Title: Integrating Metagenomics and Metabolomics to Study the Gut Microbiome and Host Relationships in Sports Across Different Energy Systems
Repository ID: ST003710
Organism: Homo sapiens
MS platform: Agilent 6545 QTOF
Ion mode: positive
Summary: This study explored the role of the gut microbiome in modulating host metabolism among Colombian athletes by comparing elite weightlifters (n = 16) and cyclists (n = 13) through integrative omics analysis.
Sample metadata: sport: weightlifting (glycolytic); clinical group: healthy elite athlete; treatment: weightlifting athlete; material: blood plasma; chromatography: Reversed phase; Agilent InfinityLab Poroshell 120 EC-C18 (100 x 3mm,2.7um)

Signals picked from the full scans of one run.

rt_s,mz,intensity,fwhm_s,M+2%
1058,798.610,6.0e3,8,-
1058,347.177,5.4e3,4,-
1058,517.388,3.7e3,4,-
1058,682.636,2.9e3,10,-
1058,481.287,2.8e3,4,-
1058,816.625,2.7e3,7,-
1058,766.690,2.6e3,14,-
1058,930.492,2.0e3,6,-
1058,719.538,2.0e3,12,-
1058,627.535,1.7e3,17,-
1059,299.351,6.8e3,46,-
1059,674.530,3.3e3,20,-
1059,864.488,2.4e3,17,-
1059,973.468,2.0e3,14,-
1059,792.669,2.0e3,13,-
1059,633.451,1.5e3,8,-
1060,774.598,7.0e3,202,-
1060,773.624,4.6e3,30,-
1060,850.666,2.7e3,32,-
1060,547.435,2.0e3,5,-
1060,724.528,2.0e3,24,-
1060,749.539,1.8e3,18,-
1060,564.431,1.6e3,7,-
1061,921.460,2.1e3,16,-
1061,866.506,1.6e3,11,-
1061,993.756,1.5e3,7,-
1062,670.469,3.3e3,6,-
1062,765.561,3.2e3,33,-
1062,734.614,2.0e3,14,-
1062,844.627,1.8e3,7,-
1062,757.677,1.6e3,8,-
1063,904.478,8.4e3,22,-
1063,223.064,5.1e3,11,-
1063,297.083,4.0e3,7,-
1063,865.527,3.0e3,30,-
1063,835.658,2.5e3,32,-
1063,207.032,2.2e3,7,-
1063,558.098,2.0e3,6,-
1063,828.608,1.9e3,16,-
1063,794.062,1.8e3,9,-
1063,851.500,1.6e3,7,-
1064,816.591,8.9e3,20,-
1064,221.085,6.2e3,9,-
1064,147.066,6.0e3,12,-
1064,271.320,3.4e3,86,-
1064,429.090,3.3e3,17,-
1064,824.650,3.2e3,31,-
1064,299.062,3.1e3,11,-
1064,872.541,3.1e3,18,-
1064,824.611,2.9e3,40,-
1064,356.071,2.3e3,8,-
1064,326.966,2.3e3,10,-
1064,872.621,2.1e3,7,-
1064,779.577,2.0e3,16,-
1064,225.043,1.8e3,6,-
1064,793.053,1.8e3,16,-
1064,749.567,1.5e3,9,-
1065,341.018,7.5e3,13,-
1065,790.618,6.5e3,53,-
1065,920.460,3.2e3,51,-
1065,557.095,3.0e3,11,-
1065,755.543,2.9e3,22,-
1065,800.671,2.8e3,190,-
1065,776.576,2.7e3,30,-
1065,755.577,2.6e3,11,-
1065,802.599,2.1e3,6,-
1065,874.554,1.9e3,15,-
1065,801.619,1.8e3,12,-
1065,706.571,1.7e3,12,-
1066,824.556,8.3e3,23,34
1066,342.019,3.1e3,15,-
1066,791.612,2.6e3,9,-
1066,740.558,2.6e3,29,-
1066,866.530,1.8e3,12,-
1066,878.701,1.6e3,12,-
1067,121.029,3.6e3,8,-
1067,149.059,3.5e3,22,-
1067,596.499,2.5e3,10,-
1067,825.657,1.9e3,12,-
1067,857.589,1.7e3,14,-
1068,706.539,6.2e3,30,-
1068,391.285,4.6e3,5,-
1068,816.638,3.7e3,55,-
1068,849.549,2.8e3,43,-
1068,723.541,2.7e3,20,-
1068,814.573,2.6e3,20,-
1068,850.560,2.6e3,25,-
1068,821.657,2.3e3,8,-
1068,736.574,2.0e3,19,-
1068,752.621,1.7e3,9,-
1068,846.636,1.6e3,14,-
1069,764.557,7.1e3,23,-
1069,757.620,6.9e3,52,-
1069,817.592,5.1e3,21,-
1069,59.050,4.6e3,25,-
1069,659.481,3.6e3,8,-
1069,69.070,2.6e3,15,-
1069,840.635,2.5e3,29,-
1069,824.616,2.5e3,13,-
1069,117.091,2.2e3,22,-
1069,862.632,1.8e3,16,-
1070,798.540,8.8e3,28,-
1070,838.631,7.1e3,186,-
1070,119.086,3.3e3,20,-
1070,165.127,2.2e3,11,-
1070,767.698,2.1e3,16,-
1071,109.101,6.1e3,14,-
1071,71.086,3.5e3,12,-
1071,823.639,3.3e3,102,-
1071,147.117,3.0e3,15,-
1071,755.607,2.4e3,12,-
1071,105.070,2.2e3,24,-
1071,81.070,2.2e3,11,-
1072,312.327,5.9e3,7,-
1072,446.121,3.4e3,9,-
1072,57.070,3.1e3,14,-
1072,123.117,3.0e3,12,-
1072,107.086,2.9e3,9,-
1072,800.584,2.5e3,26,-
1072,716.560,2.4e3,22,-
1072,748.612,2.1e3,24,-
1072,765.589,1.8e3,6,-
1072,960.420,1.7e3,5,-
1073,317.270,8.5e3,7,-
1073,299.259,7.9e3,10,-
1073,614.536,5.7e3,6,-
1073,97.101,4.2e3,9,-
1073,245.227,4.2e3,10,-
1073,95.086,4.0e3,11,-
1073,889.526,3.2e3,25,-
1073,133.101,3.0e3,20,-
1073,161.133,2.9e3,10,-
1073,846.540,2.8e3,28,-
1073,340.349,2.5e3,9,-
1073,928.482,2.4e3,13,-
1073,722.575,1.9e3,5,-
1074,653.429,8.5e3,10,39
1074,445.121,6.9e3,9,-
1074,637.469,6.7e3,10,-
1074,84.946,6.5e3,21,-
1074,863.503,3.4e3,20,-
1074,91.941,3.3e3,11,-
1074,748.533,2.5e3,10,-
1074,800.664,2.4e3,13,-
1074,699.544,2.1e3,20,-
1075,87.936,5.7e3,21,-
1075,702.213,5.5e3,7,59
1075,887.506,4.0e3,17,-
1075,800.539,3.8e3,21,-
1075,799.029,3.5e3,16,-
1075,86.941,3.5e3,22,-
1075,774.655,2.4e3,15,-
1075,62.929,2.3e3,37,-
1075,585.374,2.2e3,20,-
1075,766.696,2.0e3,9,-
1075,101.959,1.8e3,10,-
1075,752.630,1.8e3,9,-
1075,734.626,1.6e3,11,-
1076,370.356,4.9e3,37,-
1076,890.524,2.2e3,12,-
1076,874.505,2.2e3,14,-
1076,952.483,2.2e3,7,-
1076,485.359,2.1e3,21,-
1076,799.633,2.0e3,10,-
1076,930.488,1.8e3,21,-
1077,250.862,6.2e3,11,-
1077,812.545,3.3e3,13,-
1077,115.964,3.1e3,26,-
1077,89.060,3.0e3,117,-
1077,709.348,2.8e3,7,-
1077,177.112,2.7e3,23,-
1077,890.516,2.6e3,18,-
1077,1008.428,2.2e3,13,-
1077,1032.426,2.2e3,13,-
1077,1034.427,2.1e3,13,-
1077,706.592,1.8e3,11,-
1078,888.519,5.0e3,18,-
1078,252.858,4.7e3,11,-
1078,75.962,2.6e3,26,-
1078,873.494,2.0e3,16,-
1078,150.864,1.9e3,6,-
1078,804.652,1.9e3,8,-
1078,716.568,1.9e3,14,-
1078,1010.426,1.9e3,12,-
1078,150.882,1.8e3,8,-
1079,98.982,6.5e3,26,-
1079,59.931,4.7e3,26,-
1079,102.955,4.7e3,23,-
1079,74.938,3.7e3,21,-
1079,149.875,2.6e3,13,-
1079,100.967,2.5e3,22,-
1079,151.871,2.3e3,8,-
1079,166.878,2.1e3,9,-
1079,73.930,1.9e3,24,-
1079,215.889,1.7e3,24,-
1079,910.512,1.7e3,7,-
1079,326.788,1.6e3,8,-
1080,800.034,3.1e3,16,-
1080,93.956,2.9e3,34,-
1080,76.933,2.1e3,18,-
1081,118.967,4.8e3,21,-
1081,864.494,3.3e3,30,-
1081,798.629,3.2e3,9,-
1081,337.167,3.1e3,20,-
1081,133.086,3.1e3,31,-
1081,506.361,2.4e3,18,-
1081,800.614,2.0e3,13,-
1081,79.938,2.0e3,18,-
1081,898.462,1.5e3,6,-
1081,896.534,1.5e3,5,-
1081,168.873,1.4e3,6,-
1082,715.574,2.1e3,17,-
1082,526.331,1.8e3,15,-
1083,502.331,3.1e3,18,-
1083,811.534,2.9e3,7,-
1083,773.650,1.9e3,8,-
1083,905.514,1.7e3,14,-
1084,75.954,3.1e3,29,-
1084,865.495,2.8e3,23,-
1084,575.505,2.3e3,21,-
1084,899.494,2.2e3,28,-
1084,599.507,1.9e3,16,-
1084,901.499,1.6e3,14,-
1085,593.443,7.8e3,10,-
1085,504.345,2.4e3,17,-
1085,878.488,1.9e3,18,-
1085,923.494,1.8e3,22,-
1086,826.544,2.9e3,10,-
1086,580.503,2.8e3,12,-
1086,114.091,2.4e3,21,-
1086,101.959,2.3e3,10,-
1086,361.168,1.9e3,16,-
1086,114.955,1.9e3,22,-
1086,216.913,1.8e3,9,-
1086,340.348,1.7e3,13,-
1087,908.506,3.0e3,18,-
1087,406.330,1.5e3,16,-
1087,828.548,1.5e3,6,-
1087,910.515,1.5e3,13,-
1087,147.117,1.3e3,21,-
1087,227.202,1.3e3,6,-
1087,867.500,1.3e3,5,-
1087,801.549,1.3e3,5,-
1088,103.955,2.6e3,13,-
1088,68.982,2.5e3,18,-
1088,661.529,2.5e3,12,-
1088,67.998,2.1e3,18,-
1088,850.546,2.1e3,11,-
1088,82.938,1.7e3,12,-
1088,86.993,1.3e3,7,-
1089,533.457,1.6e3,13,-
1089,107.086,1.6e3,20,-
1089,898.476,1.5e3,5,-
1089,718.535,1.5e3,5,-
1089,627.536,1.4e3,21,-
1089,840.485,2.3e3,19,-
1090,842.517,1.7e3,16,-
1090,617.476,1.7e3,16,-
1090,877.482,1.3e3,10,-
1090,771.565,1.3e3,8,-
1090,720.565,1.3e3,6,-
1091,84.937,3.1e3,39,-
1091,75.936,2.0e3,13,-
1091,77.039,1.8e3,17,-
1091,288.253,1.3e3,12,-
1092,571.430,4.4e3,16,-
1092,224.129,3.7e3,35,-
1092,96.938,3.3e3,38,-
1092,101.949,2.1e3,29,-
1092,319.195,1.7e3,14,-
1092,874.466,1.3e3,11,-
1093,281.248,8.3e3,10,-
1093,620.496,5.4e3,10,-
1093,107.049,3.3e3,23,-
1093,123.117,2.6e3,14,-
1093,299.258,2.4e3,15,-
1093,161.133,1.4e3,16,-
1093,551.468,1.4e3,14,-
1093,343.194,1.3e3,17,-
1094,98.951,2.2e3,21,-
1094,101.940,1.9e3,32,-
1094,857.496,1.4e3,23,-
1095,71.940,7.9e3,88,-
1095,76.943,2.3e3,19,-
1095,156.890,2.2e3,13,-
1095,141.114,1.6e3,17,-
1095,132.102,1.4e3,24,-
1095,432.333,1.3e3,7,-
1096,137.964,2.2e3,21,-
1096,575.469,1.6e3,14,-
1096,192.873,1.5e3,9,-
1096,150.112,1.3e3,26,-
1097,80.940,3.7e3,35,-
1097,83.930,2.1e3,33,-
1097,68.943,2.0e3,13,-
1097,410.762,1.3e3,16,-
1098,284.295,2.5e3,11,-
1098,184.884,1.5e3,19,-
1099,102.091,1.9e3,33,-
1099,885.436,1.7e3,9,-
1099,114.948,1.3e3,26,-
1100,140.951,2.3e3,33,-
1100,907.434,1.7e3,13,83
1100,883.435,1.5e3,12,-
1101,102.947,2.6e3,19,-
1102,99.969,1.5e3,6,-
1102,883.497,1.3e3,7,-
1103,99.925,3.5e3,34,-
1104,302.019,7.1e3,15,-
1104,67.935,2.7e3,39,-
1104,174.009,1.7e3,6,-
1105,346.010,3.1e3,13,-
1106,243.006,1.6e3,21,-
1108,80.992,1.7e3,5,-
1108,108.914,1.5e3,12,-
1108,549.416,1.3e3,17,-
1109,112.099,3.3e3,14,-
1117,206.917,1.4e3,10,-
1117,400.936,1.3e3,30,-
1118,262.856,1.4e3,10,-
1119,105.944,1.3e3,5,-
1126,101.949,1.6e3,5,-
1126,279.804,1.3e3,37,-
1127,81.947,1.7e3,5,-
1128,409.789,1.9e3,11,-
1129,424.832,2.3e3,22,-
1130,112.956,3.0e3,11,-
1130,102.013,1.4e3,8,-
1131,262.856,1.7e3,13,-
1131,74.945,1.5e3,7,-
1132,262.858,1.7e3,25,-
1133,408.787,8.7e3,39,-
1134,128.951,8.4e3,57,-
1134,167.916,1.3e3,6,-
1136,480.716,2.3e3,48,-
1137,451.789,3.5e3,31,-
1137,316.796,1.8e3,55,-
1137,307.800,1.3e3,41,-
1138,81.946,2.3e3,5,-
1138,379.833,1.7e3,49,-
1139,318.792,7.7e3,59,-
1139,100.932,3.3e3,50,-
1139,361.794,2.1e3,54,-
1141,88.942,3.0e3,11,-
1141,525.714,1.6e3,34,-
1141,379.784,1.6e3,28,-
1142,144.867,2.1e3,58,-
1142,471.794,1.5e3,37,-
1142,131.974,1.5e3,8,-
1142,470.810,1.3e3,15,-
1142,207.875,1.3e3,50,-
1143,100.948,2.6e3,19,-
1144,91.948,1.7e3,30,-
1144,319.794,1.6e3,54,-
1145,406.792,2.1e3,34,-
1145,88.960,1.6e3,20,-
1146,363.789,8.4e3,61,-
1146,89.959,1.6e3,85,-
1148,93.984,2.4e3,18,-
1148,195.875,1.5e3,13,-
1149,217.860,2.1e3,27,-
1149,364.791,1.6e3,20,-
1149,90.904,1.5e3,8,-
1151,117.935,5.7e3,103,-
1152,69.934,3.0e3,49,-
1152,101.949,1.8e3,46,-
1155,671.644,1.3e3,38,-
1156,89.950,2.3e3,37,-
1156,96.938,1.8e3,14,-
1156,180.884,1.3e3,7,-
1158,96.961,2.6e3,30,-
1158,74.945,1.7e3,33,-
1159,74.953,2.7e3,29,-
1159,104.947,1.5e3,17,-
1160,435.719,1.5e3,25,-
1161,90.974,2.6e3,38,-
1161,74.937,2.1e3,36,-
1161,180.887,1.6e3,21,-
1162,118.943,4.6e3,95,-
1163,90.957,5.4e3,38,-
1163,334.836,2.3e3,26,-
1163,109.943,2.1e3,37,-
1163,201.865,1.5e3,10,-
1164,88.942,3.9e3,26,-
1164,206.917,3.2e3,57,-
1164,296.808,1.4e3,14,-
1165,55.943,2.1e3,65,-
1165,53.939,2.0e3,9,-
1165,55.949,1.8e3,59,-
1165,364.790,1.5e3,25,-
1165,83.930,1.4e3,23,-
1166,235.870,4.5e3,53,-
1166,178.872,3.3e3,68,-
1166,86.946,2.1e3,18,-
1166,160.862,2.0e3,23,-
1166,178.922,1.8e3,9,-
1166,113.984,1.5e3,40,-
1167,179.880,6.7e3,50,-
1167,162.877,4.5e3,47,-
1167,509.719,4.4e3,28,-
